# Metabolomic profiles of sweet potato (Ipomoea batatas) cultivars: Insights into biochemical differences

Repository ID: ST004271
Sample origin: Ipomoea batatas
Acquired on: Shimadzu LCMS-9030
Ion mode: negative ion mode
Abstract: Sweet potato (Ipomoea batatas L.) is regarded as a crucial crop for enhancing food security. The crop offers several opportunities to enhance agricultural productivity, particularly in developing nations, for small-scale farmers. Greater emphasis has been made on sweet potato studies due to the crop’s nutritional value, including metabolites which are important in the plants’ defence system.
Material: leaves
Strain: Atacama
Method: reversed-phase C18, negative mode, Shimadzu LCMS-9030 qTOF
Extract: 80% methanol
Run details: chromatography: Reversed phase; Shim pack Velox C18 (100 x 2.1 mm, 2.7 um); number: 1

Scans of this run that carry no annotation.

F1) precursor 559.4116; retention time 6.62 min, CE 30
253.0932:10 277.2177:100

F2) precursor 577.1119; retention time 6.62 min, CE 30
125.0241:9 134.9755:5 148.9916:8 152.9858:10 164.9862:28 206.9970:9 225.0076:100 277.2168:12 299.0446:27 577.1174:9

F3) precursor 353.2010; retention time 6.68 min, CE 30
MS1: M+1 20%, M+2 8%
122.9757:8 174.2007:4 191.0570:13 353.2009:100

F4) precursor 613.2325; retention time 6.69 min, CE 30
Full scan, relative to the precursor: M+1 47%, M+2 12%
100.9327:68 116.9281:100 154.9444:44 259.9644:28 264.7244:12

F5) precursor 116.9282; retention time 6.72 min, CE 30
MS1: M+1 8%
100.9260:100

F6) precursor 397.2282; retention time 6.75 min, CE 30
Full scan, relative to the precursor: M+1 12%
397.1388:14 397.2269:100

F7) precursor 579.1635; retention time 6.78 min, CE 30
125.0235:8 148.9914:7 152.9856:11 164.9859:27 206.9966:10 225.0073:100 243.0181:9 279.2334:14 299.0444:21 579.1559:16

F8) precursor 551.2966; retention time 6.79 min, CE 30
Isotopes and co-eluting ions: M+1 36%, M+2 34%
152.9955:100

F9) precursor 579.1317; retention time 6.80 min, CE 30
122.9760:5 125.0241:9 148.9911:7 152.9861:12 164.9860:28 206.9970:12 225.0077:100 243.0179:11 279.2328:16 299.0452:26

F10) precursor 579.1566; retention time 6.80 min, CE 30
125.0239:8 152.9865:11 164.9866:22 182.9972:6 206.9964:11 225.0076:100 243.0185:10 279.2341:16 299.0442:23 579.1586:25

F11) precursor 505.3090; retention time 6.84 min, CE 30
113.0240:6 152.9970:22 242.7240:2 249.0609:10 255.2338:40 277.2177:100 279.2333:53 280.2365:81

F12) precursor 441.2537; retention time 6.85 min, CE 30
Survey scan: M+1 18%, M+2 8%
122.9758:4 441.2538:100

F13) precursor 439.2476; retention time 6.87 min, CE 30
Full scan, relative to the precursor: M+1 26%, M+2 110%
271.2282:100

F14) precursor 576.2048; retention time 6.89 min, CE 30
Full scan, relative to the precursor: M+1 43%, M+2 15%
125.9285:11 152.9944:33 164.9085:38 299.7648:25 379.2865:100 402.2399:36 450.1513:33 530.2015:26 540.1813:65

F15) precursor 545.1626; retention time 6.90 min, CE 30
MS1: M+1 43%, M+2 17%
152.9945:24 164.9054:100 167.0107:34 178.8851:56 193.9080:44 194.9159:49 210.9103:28 249.9339:23 250.9412:34 477.2827:33

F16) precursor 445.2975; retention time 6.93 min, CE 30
185.0218:4 277.2177:100

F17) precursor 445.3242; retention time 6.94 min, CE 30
185.0223:3 277.2178:100

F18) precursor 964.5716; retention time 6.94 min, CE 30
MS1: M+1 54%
277.2177:34 445.2373:100 481.2585:9 482.2627:7

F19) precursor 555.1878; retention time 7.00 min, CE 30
125.0239:7 148.9911:8 152.9862:12 164.9862:26 182.9967:6 206.9969:12 225.0076:100 243.0182:9 255.2335:14 299.0449:23

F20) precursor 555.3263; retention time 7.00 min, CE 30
125.0243:8 148.9913:8 152.9861:12 164.9864:25 182.9963:5 206.9971:11 225.0078:100 243.0182:11 255.2333:13 299.0445:22

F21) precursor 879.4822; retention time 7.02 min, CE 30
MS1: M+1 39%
152.9955:41 171.0057:4 277.2173:13 433.2369:100 445.2361:21 555.2867:3

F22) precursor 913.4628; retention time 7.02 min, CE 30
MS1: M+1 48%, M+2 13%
277.2176:60 445.2368:100 446.2328:4 481.2607:4 913.4633:44

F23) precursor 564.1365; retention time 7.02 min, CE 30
155.9514:2 163.8984:3 177.9124:4 193.9078:16 224.0690:5 235.9184:2 249.9343:4 279.2333:100 504.3088:5 528.1592:6

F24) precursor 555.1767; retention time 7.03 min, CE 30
125.0242:7 148.9912:8 152.9861:12 164.9862:23 206.9969:11 225.0076:100 243.0179:10 255.2333:14 299.0441:22 555.1708:25

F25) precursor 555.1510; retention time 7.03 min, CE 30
125.0243:8 148.9911:7 152.9861:11 164.9863:23 206.9965:11 225.0077:100 243.0179:9 255.2335:13 299.0447:24 555.1450:9

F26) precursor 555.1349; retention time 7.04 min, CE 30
125.0240:7 148.9912:8 152.9860:12 164.9862:24 182.9968:5 206.9967:11 225.0075:100 243.0182:10 255.2332:14 299.0445:21

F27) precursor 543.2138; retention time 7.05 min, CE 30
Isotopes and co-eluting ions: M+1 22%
162.9111:3 176.8904:4 191.9128:7 277.2174:100 445.2363:4

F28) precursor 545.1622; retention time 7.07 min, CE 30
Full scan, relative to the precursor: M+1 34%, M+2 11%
164.9047:100 167.0124:24 178.8843:52 178.9204:27 193.9077:91 194.9149:69 250.9415:23 266.9366:32 527.1509:25 545.1605:24

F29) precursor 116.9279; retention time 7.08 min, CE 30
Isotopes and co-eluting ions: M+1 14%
100.9266:100

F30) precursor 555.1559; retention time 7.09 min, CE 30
125.0241:7 148.9910:8 152.9861:13 164.9862:25 206.9969:11 225.0075:100 243.0177:7 255.2335:13 299.0444:25 555.1553:12

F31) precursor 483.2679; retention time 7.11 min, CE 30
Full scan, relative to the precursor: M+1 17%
152.9958:21 153.9993:4 155.0017:4 171.0062:3 245.0435:7 246.0462:7 247.0516:4 255.2333:100

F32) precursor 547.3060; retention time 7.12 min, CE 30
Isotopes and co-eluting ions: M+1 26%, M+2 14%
167.0142:3 185.0218:7 347.2585:9 379.2865:100

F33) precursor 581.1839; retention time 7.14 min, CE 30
116.9291:14 152.9957:14 164.9858:28 206.9961:12 225.0074:100 236.9257:27 277.2176:34 299.0428:30 445.2382:19 581.1857:46

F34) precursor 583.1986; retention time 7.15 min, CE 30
100.9327:36 152.9946:82 166.9848:36 167.0137:35 205.9080:37 225.0079:74 226.0092:42 227.0052:46 236.9268:48 583.2042:100

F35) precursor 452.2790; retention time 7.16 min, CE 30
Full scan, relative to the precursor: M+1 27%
133.1582:7 152.9953:100 171.0073:44 378.2386:17 452.2783:60

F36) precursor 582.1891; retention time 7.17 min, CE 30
125.0246:8 148.9910:10 152.9867:16 164.9869:21 165.9878:8 225.0075:100 226.0101:41 243.0177:9 299.0438:25 300.0458:17

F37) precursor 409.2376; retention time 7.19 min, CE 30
152.9955:100

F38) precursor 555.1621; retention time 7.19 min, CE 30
125.0241:7 134.9757:4 148.9919:7 152.9859:10 164.9864:28 206.9979:12 225.0076:100 255.2334:12 299.0453:19 555.1679:11

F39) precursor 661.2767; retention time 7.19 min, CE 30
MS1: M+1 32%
152.9957:68 171.0061:100 279.2316:23 433.2378:28 661.2839:27

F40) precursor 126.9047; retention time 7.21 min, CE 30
126.9062:100

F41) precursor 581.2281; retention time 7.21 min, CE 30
122.9743:6 148.9914:9 152.9861:11 164.9862:29 206.9970:13 225.0078:100 243.0182:9 281.2487:15 299.0448:25 581.2259:8

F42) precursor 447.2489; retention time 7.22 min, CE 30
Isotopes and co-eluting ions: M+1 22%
277.2184:7 278.2206:6 279.2325:100

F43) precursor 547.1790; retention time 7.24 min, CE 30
164.9043:3 193.9083:2 347.2599:7 379.2861:100

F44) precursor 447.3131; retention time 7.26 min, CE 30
185.0221:3 279.2334:100

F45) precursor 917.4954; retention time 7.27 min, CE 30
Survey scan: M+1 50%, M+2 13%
185.0241:2 279.2331:69 447.2528:100 749.4736:3 917.4946:62

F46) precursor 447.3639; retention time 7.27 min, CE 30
185.0222:3 279.2333:100 279.3025:2

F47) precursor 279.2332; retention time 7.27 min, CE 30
118.1865:48 279.2344:100

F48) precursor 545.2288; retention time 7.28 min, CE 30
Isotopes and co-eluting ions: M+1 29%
185.0216:2 191.9135:3 279.2333:100 447.2509:4

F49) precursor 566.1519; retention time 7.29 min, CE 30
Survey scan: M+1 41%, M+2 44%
163.8966:17 177.9132:16 193.9079:100 194.9158:15 235.9191:13 249.9344:21 250.9417:16 281.2491:57 441.1530:9 530.1760:56

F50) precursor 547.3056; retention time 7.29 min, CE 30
164.9050:22 167.0109:7 178.8840:24 193.9078:26 194.9155:20 210.9103:11 250.9418:7 266.9371:7 347.2603:7 379.2859:100

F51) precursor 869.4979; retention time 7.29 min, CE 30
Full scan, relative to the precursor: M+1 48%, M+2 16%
185.0224:43 253.2173:30 279.1707:2 279.2332:80 421.2364:56 447.2530:100

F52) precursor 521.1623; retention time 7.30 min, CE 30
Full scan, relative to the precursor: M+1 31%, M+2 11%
164.9053:87 178.8842:100 178.9201:45 193.9084:81 194.9161:52 206.9169:28 210.9106:24 250.9412:75 266.9364:25 521.1595:33

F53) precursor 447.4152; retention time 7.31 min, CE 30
185.0218:3 279.2334:100 279.3025:2

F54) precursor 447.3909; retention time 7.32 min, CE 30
185.0220:3 279.2336:100 279.2813:2 279.3025:3

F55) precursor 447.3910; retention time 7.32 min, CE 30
185.0219:3 279.2336:100 279.2813:2 279.3024:3

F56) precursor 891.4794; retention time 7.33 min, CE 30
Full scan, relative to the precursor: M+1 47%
185.0221:40 253.2177:27 279.2332:70 421.2357:58 447.2525:100 723.4678:3 891.4792:96

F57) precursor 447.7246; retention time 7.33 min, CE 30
185.0226:3 279.2334:82 280.2369:100

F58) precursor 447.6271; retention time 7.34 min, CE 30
185.0222:2 279.2334:100 280.2356:2

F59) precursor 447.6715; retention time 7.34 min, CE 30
185.0222:2 279.2334:100 280.2368:13

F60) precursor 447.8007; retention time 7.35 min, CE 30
279.2334:28 280.2368:100
